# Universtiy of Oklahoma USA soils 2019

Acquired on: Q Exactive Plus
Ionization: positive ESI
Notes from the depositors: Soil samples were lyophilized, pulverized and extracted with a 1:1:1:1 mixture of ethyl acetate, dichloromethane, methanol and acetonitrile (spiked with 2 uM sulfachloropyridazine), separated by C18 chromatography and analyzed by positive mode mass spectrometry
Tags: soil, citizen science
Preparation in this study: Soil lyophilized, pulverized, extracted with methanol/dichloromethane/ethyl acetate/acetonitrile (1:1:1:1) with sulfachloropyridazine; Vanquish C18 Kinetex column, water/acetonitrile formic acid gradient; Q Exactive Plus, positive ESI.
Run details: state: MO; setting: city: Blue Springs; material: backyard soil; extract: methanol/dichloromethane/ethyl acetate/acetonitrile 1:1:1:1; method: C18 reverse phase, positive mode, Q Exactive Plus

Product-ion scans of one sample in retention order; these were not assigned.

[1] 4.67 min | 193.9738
58.0658 [23.7]  107.0493 [16.6]  135.0440 [100.0]

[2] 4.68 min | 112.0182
56.9656 [55.5]  61.0403 [13.7]  67.0367 [6.4]  68.0081 [46.7]  77.0133 [97.8]  84.0814 [9.0]  86.0186 [46.2]  88.9128 [6.4]  89.0024 [100.0]  98.0076 [70.2]  112.0177 [8.7]

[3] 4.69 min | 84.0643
56.0502 [100.0]

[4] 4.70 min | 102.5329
56.9655 [100.0]  70.0131 [9.1]  79.0183 [48.8]  88.0235 [22.4]

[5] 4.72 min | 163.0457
80.9455 [8.3]  84.9601 [5.4]  105.0336 [4.5]  116.9662 [14.5]  122.0191 [4.9]  138.0341 [6.8]  139.9820 [27.4]  140.0297 [100.0]  163.0457 [54.0]

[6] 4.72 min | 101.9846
56.9655 [100.0]  70.0131 [15.2]  79.0184 [51.1]  88.0235 [23.6]

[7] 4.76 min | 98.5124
56.9655 [100.0]

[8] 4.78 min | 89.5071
72.0450 [11.7]  72.0813 [100.0]

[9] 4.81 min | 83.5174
56.0502 [100.0]  67.4599 [15.2]  71.8079 [28.2]

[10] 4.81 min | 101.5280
56.9655 [100.0]  70.0131 [18.3]  79.0183 [53.1]  88.0235 [16.5]

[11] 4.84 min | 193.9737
58.0658 [26.4]  107.0493 [17.9]  135.0440 [100.0]

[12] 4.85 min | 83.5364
53.2523 [17.8]  56.0502 [100.0]

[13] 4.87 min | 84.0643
56.0502 [100.0]

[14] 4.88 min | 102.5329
56.9655 [100.0]  70.0131 [9.1]  79.0184 [36.6]  88.0235 [20.9]

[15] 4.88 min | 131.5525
78.9975 [4.9]  80.9930 [4.4]  86.0968 [59.7]  97.0079 [12.2]  99.0036 [52.8]  122.0193 [100.0]

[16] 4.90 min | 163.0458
80.9455 [9.3]  84.9601 [5.4]  116.9663 [12.7]  122.0192 [8.4]  138.0342 [8.9]  139.9820 [28.5]  140.0297 [100.0]  163.0457 [56.9]

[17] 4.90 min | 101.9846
56.9655 [100.0]  70.0130 [13.7]  79.0184 [50.5]  88.0236 [24.5]

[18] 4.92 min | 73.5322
53.5332 [5.4]  56.0501 [100.0]  57.0342 [44.0]  60.0335 [5.8]  71.7016 [5.8]  71.8770 [8.4]

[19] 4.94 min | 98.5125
56.9655 [100.0]

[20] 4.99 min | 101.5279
56.9654 [100.0]  70.0131 [17.2]  79.0183 [50.1]  88.0235 [15.2]

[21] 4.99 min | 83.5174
50.1881 [23.1]  56.0502 [100.0]  80.1086 [22.4]

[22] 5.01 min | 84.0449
56.0502 [21.1]  84.0448 [100.0]

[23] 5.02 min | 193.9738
58.0658 [25.9]  107.0493 [18.3]  135.0439 [100.0]

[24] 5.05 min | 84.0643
56.0502 [100.0]

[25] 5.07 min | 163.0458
80.9455 [6.3]  84.9601 [4.8]  105.0335 [4.5]  116.9662 [9.4]  122.0192 [6.6]  138.0336 [8.3]  139.9819 [20.3]  140.0296 [100.0]  163.0455 [51.6]

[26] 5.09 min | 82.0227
56.9655 [100.0]  71.0552 [12.1]

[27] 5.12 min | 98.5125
56.9655 [100.0]

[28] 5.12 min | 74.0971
56.0502 [16.2]  57.0342 [7.2]  57.0705 [2.6]  74.0969 [100.0]

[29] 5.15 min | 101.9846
56.9655 [100.0]  70.0131 [13.0]  79.0183 [58.2]  88.0235 [24.9]

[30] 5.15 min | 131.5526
69.0704 [4.0]  78.9976 [4.2]  80.9931 [4.7]  86.0968 [62.3]  97.0079 [12.2]  99.0036 [52.2]  122.0193 [100.0]
